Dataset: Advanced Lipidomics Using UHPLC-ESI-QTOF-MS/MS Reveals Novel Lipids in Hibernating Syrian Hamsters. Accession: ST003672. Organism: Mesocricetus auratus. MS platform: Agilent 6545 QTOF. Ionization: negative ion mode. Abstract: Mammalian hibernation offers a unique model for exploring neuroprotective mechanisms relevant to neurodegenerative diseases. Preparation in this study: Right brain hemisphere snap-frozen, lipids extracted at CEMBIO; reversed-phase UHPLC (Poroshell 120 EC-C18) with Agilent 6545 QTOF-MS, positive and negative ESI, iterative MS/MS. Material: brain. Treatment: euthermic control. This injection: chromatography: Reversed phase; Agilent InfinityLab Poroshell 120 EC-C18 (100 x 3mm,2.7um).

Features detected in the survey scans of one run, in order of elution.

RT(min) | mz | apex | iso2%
1.73 | 325.274 | 4.5e3 | -
1.73 | 293.179 | 3.3e3 | -
1.73 | 347.258 | 3.0e3 | -
1.76 | 323.259 | 2.6e3 | -
1.77 | 213.186 | 8.0e3 | -
1.78 | 360.254 | 1.6e3 | -
1.79 | 217.002 | 2.6e3 | -
1.79 | 594.341 | 2.0e3 | -
1.81 | 343.227 | 2.1e3 | -
1.82 | 123.969 | 2.9e3 | -
1.83 | 200.954 | 9.7e2 | -
1.84 | 271.228 | 4.2e3 | -
1.84 | 449.326 | 2.0e3 | -
1.86 | 608.357 | 2.3e3 | -
1.86 | 296.231 | 1.3e3 | -
1.88 | 450.262 | 1.5e3 | -
1.88 | 295.227 | 6.4e3 | -
1.89 | 417.286 | 1.0e3 | -
1.90 | 433.316 | 1.7e3 | -
1.90 | 432.304 | 1.1e3 | -
1.94 | 552.329 | 2.3e3 | -
1.94 | 388.283 | 1.5e3 | -
1.95 | 552.294 | 2.2e3 | -
1.95 | 566.310 | 1.3e3 | -
1.96 | 285.181 | 2.6e3 | -
1.97 | 342.264 | 6.7e3 | -
1.99 | 251.201 | 2.6e3 | -
1.99 | 602.346 | 1.2e3 | -
1.99 | 373.271 | 9.7e2 | -
2.00 | 325.217 | 7.2e3 | -
2.00 | 431.301 | 5.9e3 | -
2.00 | 282.957 | 2.4e3 | -
2.02 | 571.288 | 4.6e3 | 10
2.02 | 433.316 | 2.1e3 | -
2.02 | 606.281 | 1.7e3 | -
2.03 | 239.201 | 6.2e3 | -
2.03 | 337.205 | 1.7e3 | -
2.03 | 688.284 | 9.5e2 | -
2.03 | 450.262 | 1.6e3 | -
2.08 | 626.346 | 5.6e3 | 8
2.08 | 713.351 | 2.6e3 | -
2.08 | 522.282 | 1.1e3 | -
2.08 | 301.217 | 4.7e3 | -
2.08 | 352.285 | 1.4e3 | -
2.08 | 664.285 | 1.3e3 | -
2.08 | 449.326 | 1.1e3 | -
2.08 | 343.247 | 9.2e2 | -
2.09 | 582.281 | 2.6e3 | -
2.09 | 1006.009 | 1.5e3 | -
2.10 | 578.310 | 1.4e3 | -
2.11 | 312.254 | 1.3e3 | -
2.11 | 364.960 | 1.2e3 | -
2.12 | 592.325 | 1.4e3 | -
2.13 | 405.286 | 9.5e2 | -
2.13 | 347.259 | 1.2e3 | -
2.14 | 509.289 | 1.2e3 | -
2.14 | 684.349 | 9.6e2 | -
2.15 | 622.254 | 1.5e3 | -
2.15 | 770.286 | 1.3e3 | -
2.16 | 606.281 | 5.7e3 | 9
2.16 | 688.283 | 3.2e3 | 15
2.16 | 368.280 | 3.0e3 | -
2.16 | 632.276 | 1.1e3 | -
2.16 | 309.204 | 9.7e2 | -
2.16 | 726.239 | 9.7e2 | -
2.16 | 483.273 | 9.6e2 | -
2.17 | 506.288 | 1.2e3 | -
2.17 | 644.236 | 1.2e3 | -
2.18 | 225.160 | 5.9e3 | -
2.18 | 597.304 | 2.2e3 | -
2.18 | 624.315 | 1.8e3 | -
2.18 | 340.285 | 1.8e3 | -
2.19 | 381.231 | 1.1e3 | -
2.20 | 578.346 | 1.4e3 | -
2.21 | 167.975 | 2.4e3 | -
2.21 | 520.303 | 1.6e3 | -
2.22 | 277.217 | 6.2e3 | -
2.22 | 522.283 | 5.4e3 | -
2.22 | 388.252 | 1.2e3 | -
2.23 | 544.266 | 1.2e3 | -
2.23 | 620.236 | 1.5e3 | -
2.23 | 598.254 | 1.4e3 | -
2.23 | 536.298 | 1.2e3 | -
2.24 | 582.281 | 5.4e3 | 8
2.24 | 664.283 | 2.9e3 | -
2.24 | 746.287 | 1.2e3 | -
2.24 | 608.275 | 9.5e2 | -
2.25 | 285.243 | 1.2e3 | -
2.28 | 338.269 | 2.8e3 | -
2.28 | 265.216 | 1.6e3 | -
2.29 | 102.965 | 1.8e3 | -
2.30 | 476.278 | 1.5e3 | -
2.30 | 446.963 | 1.3e3 | -
2.30 | 340.284 | 1.0e3 | -
2.31 | 509.288 | 3.5e3 | -
2.32 | 431.302 | 2.0e3 | -
2.32 | 298.247 | 1.2e3 | -
2.32 | 347.010 | 1.1e3 | -
2.33 | 135.030 | 1.4e3 | -
2.35 | 323.259 | 1.6e3 | -
2.36 | 415.271 | 1.0e3 | -
2.36 | 311.259 | 9.2e2 | -
2.37 | 335.220 | 1.6e3 | -
2.38 | 423.251 | 2.7e3 | -
2.38 | 151.026 | 1.4e3 | -
2.38 | 520.304 | 1.0e3 | -
2.38 | 562.315 | 1.2e3 | -
2.38 | 325.274 | 1.0e3 | -
2.39 | 447.191 | 1.9e3 | 17
2.39 | 349.214 | 1.8e3 | -
2.39 | 576.330 | 1.8e3 | -
2.39 | 636.350 | 1.6e3 | -
2.39 | 655.244 | 1.4e3 | -
2.39 | 191.180 | 1.4e3 | -
2.39 | 431.218 | 9.1e2 | -
2.40 | 655.472 | 8.1e3 | 12
2.40 | 491.238 | 6.2e3 | 5
2.40 | 425.215 | 5.9e3 | 93
2.40 | 677.454 | 3.7e3 | 16
2.40 | 1248.233 | 2.9e3 | 12
2.40 | 573.242 | 2.7e3 | -
2.40 | 435.230 | 2.4e3 | -
2.40 | 412.211 | 2.4e3 | -
2.40 | 553.400 | 1.8e3 | -
2.40 | 301.217 | 1.7e3 | -
2.40 | 545.209 | 1.4e3 | -
2.40 | 735.522 | 1.2e3 | -
2.40 | 666.484 | 1.0e3 | -
2.40 | 385.190 | 9.4e2 | -
2.40 | 411.215 | 9.1e2 | -
2.41 | 393.242 | 2.0e3 | 17
2.41 | 363.209 | 1.6e3 | -
2.41 | 305.215 | 1.4e3 | -
2.41 | 529.194 | 1.2e3 | -
2.41 | 229.196 | 1.1e3 | -
2.41 | 759.457 | 1.1e3 | -
2.41 | 633.179 | 1.0e3 | -
2.43 | 313.237 | 1.8e3 | -
2.43 | 502.293 | 1.5e3 | -
2.49 | 366.301 | 2.5e3 | -
2.49 | 526.293 | 1.2e3 | -
2.49 | 534.280 | 1.1e3 | -
2.50 | 452.277 | 6.9e3 | 6
2.50 | 356.280 | 3.2e3 | -
2.50 | 380.280 | 1.3e3 | -
2.51 | 297.243 | 3.5e3 | -
2.52 | 361.259 | 6.6e3 | 6
2.52 | 473.283 | 1.1e3 | -
2.52 | 169.973 | 9.5e2 | -
2.53 | 349.274 | 2.0e3 | -
2.53 | 654.361 | 1.1e3 | -
2.54 | 449.267 | 2.4e3 | -
2.56 | 120.039 | 1.3e3 | -
2.57 | 467.238 | 6.8e3 | 7
2.57 | 549.241 | 3.2e3 | -
2.57 | 303.936 | 1.9e3 | -
2.57 | 631.244 | 1.5e3 | -
2.57 | 387.215 | 1.1e3 | -
2.58 | 629.455 | 7.8e3 | 12
2.58 | 580.361 | 7.6e3 | 9
2.58 | 259.243 | 6.3e3 | -
2.58 | 1224.233 | 3.4e3 | 16
2.58 | 369.242 | 2.7e3 | 17
2.58 | 388.211 | 2.7e3 | -
2.58 | 711.458 | 2.2e3 | -
2.58 | 325.214 | 2.2e3 | -
2.58 | 285.222 | 2.1e3 | -
2.58 | 711.522 | 1.9e3 | 23
2.58 | 423.191 | 1.7e3 | -
2.58 | 642.484 | 1.4e3 | -
2.58 | 412.343 | 1.3e3 | -
2.58 | 793.461 | 1.2e3 | -
2.58 | 723.542 | 1.2e3 | -
2.58 | 505.194 | 1.1e3 | -
2.58 | 439.207 | 1.0e3 | -
2.58 | 401.215 | 8.0e3 | 90
2.58 | 798.565 | 5.7e3 | 20
2.58 | 411.230 | 3.7e3 | -
2.58 | 529.400 | 2.8e3 | -
2.58 | 880.568 | 2.3e3 | -
2.58 | 231.212 | 1.3e3 | -
2.58 | 399.221 | 1.1e3 | -
2.58 | 709.525 | 1.1e3 | -
2.58 | 410.234 | 1.0e3 | -
2.59 | 480.311 | 2.1e3 | -
2.59 | 491.239 | 1.9e3 | 38
2.59 | 339.251 | 1.7e3 | -
2.59 | 592.303 | 1.6e3 | 30
2.59 | 674.305 | 1.3e3 | -
2.59 | 800.355 | 1.3e3 | -
2.59 | 962.570 | 1.2e3 | -
2.59 | 662.359 | 1.2e3 | -
2.59 | 1049.678 | 9.9e2 | -
2.59 | 557.321 | 9.8e2 | -
2.60 | 718.352 | 3.0e3 | -
2.61 | 319.229 | 2.6e3 | -
2.61 | 425.327 | 2.0e3 | -
2.61 | 502.293 | 1.3e3 | -
2.61 | 622.372 | 1.1e3 | -
2.63 | 526.293 | 3.9e3 | 9
2.64 | 443.301 | 1.1e3 | 54
2.65 | 599.319 | 1.2e3 | -
2.65 | 327.289 | 9.4e2 | -
2.66 | 321.244 | 2.4e3 | -
2.66 | 636.386 | 1.5e3 | -
2.66 | 443.242 | 1.4e3 | -
2.66 | 395.239 | 1.2e3 | -
2.67 | 377.216 | 1.4e3 | 69
2.67 | 407.316 | 9.6e2 | -
2.67 | 349.236 | 9.3e2 | -
2.68 | 299.258 | 5.5e3 | -
2.68 | 616.283 | 2.2e3 | -
2.68 | 586.290 | 1.0e3 | -
2.68 | 350.306 | 9.8e2 | -
2.68 | 560.296 | 6.5e3 | 9
2.68 | 534.281 | 4.3e3 | -
2.68 | 642.299 | 3.4e3 | -
2.68 | 399.269 | 2.2e3 | -
2.68 | 447.311 | 2.1e3 | -
2.68 | 724.302 | 1.2e3 | -
2.68 | 410.327 | 1.0e3 | -
2.68 | 664.280 | 9.0e2 | -
2.69 | 431.300 | 1.7e3 | -
2.69 | 698.286 | 1.2e3 | -
2.69 | 598.251 | 1.1e3 | -
2.69 | 500.275 | 9.5e2 | -
2.70 | 576.269 | 9.1e2 | -
2.71 | 430.296 | 3.1e3 | -
2.71 | 291.232 | 9.5e2 | -
2.73 | 692.316 | 1.1e3 | -
2.73 | 353.269 | 1.1e3 | -
2.74 | 610.312 | 1.9e3 | -
2.74 | 390.268 | 1.8e3 | 18
2.76 | 662.365 | 6.2e3 | 10
2.76 | 744.367 | 3.0e3 | -
2.76 | 325.274 | 1.4e3 | -
2.76 | 506.324 | 1.1e3 | -
2.76 | 606.355 | 1.0e3 | -
2.77 | 517.254 | 1.6e3 | -
2.77 | 826.371 | 1.2e3 | -
2.78 | 346.274 | 2.8e3 | -
2.78 | 407.257 | 2.0e3 | -
2.78 | 618.319 | 9.8e2 | -
2.78 | 580.325 | 7.0e3 | -
2.78 | 269.246 | 2.1e3 | -
2.78 | 602.307 | 1.7e3 | -
2.78 | 180.940 | 1.3e3 | -
2.78 | 729.383 | 1.0e3 | -
2.78 | 616.322 | 1.0e3 | -
2.79 | 594.341 | 5.7e3 | 9
2.79 | 382.296 | 4.5e3 | -
2.79 | 469.313 | 9.1e2 | -
2.80 | 305.248 | 6.0e3 | -
2.80 | 370.297 | 2.1e3 | -
2.82 | 640.346 | 1.5e3 | -
2.83 | 608.320 | 1.2e3 | -
2.83 | 349.235 | 1.0e3 | -
2.83 | 763.325 | 9.9e2 | -
2.85 | 560.296 | 7.7e3 | 7
2.85 | 461.290 | 2.3e3 | -
2.85 | 323.259 | 2.0e3 | -
2.85 | 681.322 | 1.7e3 | -
2.85 | 401.302 | 1.3e3 | -
2.85 | 576.269 | 1.2e3 | -
2.85 | 506.289 | 9.3e2 | -
2.85 | 500.275 | 9.0e2 | -
2.86 | 642.299 | 4.5e3 | -
2.86 | 724.302 | 1.9e3 | -
2.86 | 110.007 | 1.2e3 | -
2.86 | 598.252 | 1.1e3 | -
2.86 | 806.305 | 1.1e3 | -
2.86 | 586.291 | 1.1e3 | -
2.86 | 668.294 | 9.1e2 | -
2.87 | 664.281 | 1.0e3 | -
2.88 | 546.280 | 2.0e3 | -
2.89 | 692.315 | 9.3e2 | -
2.90 | 433.272 | 3.5e3 | -
2.90 | 411.251 | 2.6e3 | -
2.90 | 610.311 | 1.7e3 | -
2.90 | 427.231 | 1.1e3 | 77
2.90 | 628.284 | 1.0e3 | -
2.90 | 655.421 | 1.0e3 | -
2.91 | 504.309 | 1.5e3 | -
2.92 | 341.305 | 5.1e3 | -
2.92 | 101.933 | 1.0e3 | -
2.92 | 602.345 | 9.5e2 | -
2.93 | 156.943 | 9.3e2 | -
2.93 | 447.345 | 9.3e2 | -
2.93 | 437.290 | 3.3e3 | -
2.93 | 534.319 | 1.1e3 | -
2.94 | 223.019 | 1.0e3 | -
2.95 | 309.221 | 9.9e2 | -
2.96 | 622.372 | 1.0e3 | -
2.97 | 375.274 | 1.3e3 | -
2.97 | 576.367 | 1.1e3 | -
2.98 | 433.319 | 1.5e3 | -
2.98 | 146.966 | 1.3e3 | -
2.98 | 548.335 | 1.0e3 | -
2.98 | 387.252 | 1.6e3 | -
3.00 | 135.031 | 1.1e3 | -
3.01 | 537.343 | 9.0e2 | -
3.02 | 200.892 | 9.6e2 | -
3.03 | 340.203 | 1.1e3 | -
3.03 | 568.361 | 9.5e2 | -
3.03 | 417.287 | 9.4e2 | -
3.03 | 407.316 | 2.3e3 | 16
3.03 | 636.351 | 1.1e3 | -
3.04 | 342.247 | 1.8e3 | -
3.05 | 368.316 | 2.2e3 | -
3.05 | 600.288 | 1.1e3 | -
3.06 | 675.541 | 1.8e3 | 25
3.06 | 407.282 | 1.5e3 | -
3.06 | 623.236 | 9.2e2 | -
3.07 | 501.242 | 5.4e3 | 7
3.07 | 1176.233 | 4.9e3 | 9
3.07 | 615.458 | 4.2e3 | 13
3.07 | 481.400 | 3.2e3 | -
3.07 | 697.461 | 3.2e3 | -
3.07 | 663.521 | 2.5e3 | 20
3.07 | 340.208 | 2.3e3 | -
3.07 | 518.287 | 2.1e3 | -
3.07 | 253.870 | 1.6e3 | -
3.07 | 321.241 | 1.5e3 | -
3.07 | 295.226 | 1.5e3 | -
3.07 | 393.268 | 1.1e3 | -
3.07 | 237.222 | 9.1e2 | -
3.08 | 533.455 | 5.7e3 | 8
3.08 | 583.245 | 3.2e3 | -
3.08 | 363.230 | 2.2e3 | -
3.08 | 779.463 | 2.0e3 | -
3.08 | 564.330 | 1.9e3 | -
3.08 | 351.220 | 1.7e3 | -
3.08 | 578.346 | 1.7e3 | -
3.08 | 377.228 | 1.7e3 | -
3.08 | 661.526 | 1.6e3 | -
3.08 | 674.367 | 1.6e3 | -
3.08 | 541.234 | 1.4e3 | 45
3.08 | 561.179 | 1.3e3 | -
3.08 | 594.485 | 1.3e3 | -
3.08 | 415.317 | 9.6e2 | -
3.08 | 459.231 | 1.6e3 | -
3.08 | 457.195 | 9.6e2 | -
3.09 | 571.493 | 1.9e3 | -
3.09 | 665.246 | 1.5e3 | -
3.09 | 413.222 | 1.1e3 | -
3.09 | 447.311 | 1.0e3 | -
3.10 | 410.917 | 9.8e2 | -
3.10 | 643.182 | 9.3e2 | -
3.11 | 375.275 | 5.4e3 | -
3.13 | 413.291 | 1.2e3 | -
3.15 | 293.248 | 1.8e3 | -
3.15 | 387.251 | 1.0e3 | -
3.15 | 116.972 | 9.8e2 | -
3.16 | 763.403 | 1.5e3 | -
3.16 | 554.514 | 1.4e3 | -
3.16 | 371.280 | 1.2e3 | -
3.16 | 636.351 | 1.0e3 | -
3.17 | 511.016 | 9.2e2 | -
3.18 | 298.274 | 3.7e3 | -
3.18 | 469.026 | 9.2e2 | -
3.19 | 101.967 | 2.4e3 | -
3.20 | 451.283 | 4.7e3 | -
3.20 | 626.304 | 1.9e3 | -
3.20 | 351.290 | 9.7e2 | -
3.21 | 544.301 | 4.3e3 | 7
3.21 | 708.307 | 1.1e3 | -
3.23 | 580.530 | 1.6e3 | -
3.23 | 290.249 | 1.6e3 | -
3.25 | 582.377 | 2.3e3 | -
3.26 | 527.257 | 6.8e3 | -
3.26 | 341.269 | 2.9e3 | -
3.26 | 701.557 | 2.9e3 | 22
3.26 | 389.245 | 2.8e3 | -
3.26 | 403.245 | 2.4e3 | -
3.26 | 419.284 | 1.3e3 | 79
3.26 | 401.207 | 1.1e3 | -
3.26 | 321.240 | 1.0e3 | 44
3.26 | 789.484 | 1.0e3 | -
3.27 | 667.489 | 7.5e3 | 13
3.27 | 749.492 | 5.0e3 | 16
3.27 | 689.538 | 4.5e3 | 20
3.27 | 507.416 | 3.9e3 | 12
3.27 | 609.260 | 3.6e3 | -
3.27 | 377.236 | 2.9e3 | -
3.27 | 831.495 | 2.6e3 | -
3.27 | 471.249 | 1.6e3 | -
3.27 | 480.324 | 1.6e3 | -
3.27 | 567.250 | 1.4e3 | 59
3.27 | 913.496 | 1.3e3 | 28
3.27 | 391.252 | 1.3e3 | -
3.27 | 365.232 | 1.0e3 | -
3.27 | 553.251 | 9.9e2 | -
3.27 | 971.726 | 9.8e2 | 45
3.28 | 1202.249 | 4.9e3 | 13
3.28 | 366.226 | 2.5e3 | -
3.28 | 347.257 | 2.4e3 | -
3.28 | 687.542 | 2.1e3 | -
3.28 | 691.261 | 1.5e3 | -
3.28 | 620.500 | 1.4e3 | -
3.28 | 491.324 | 1.2e3 | -
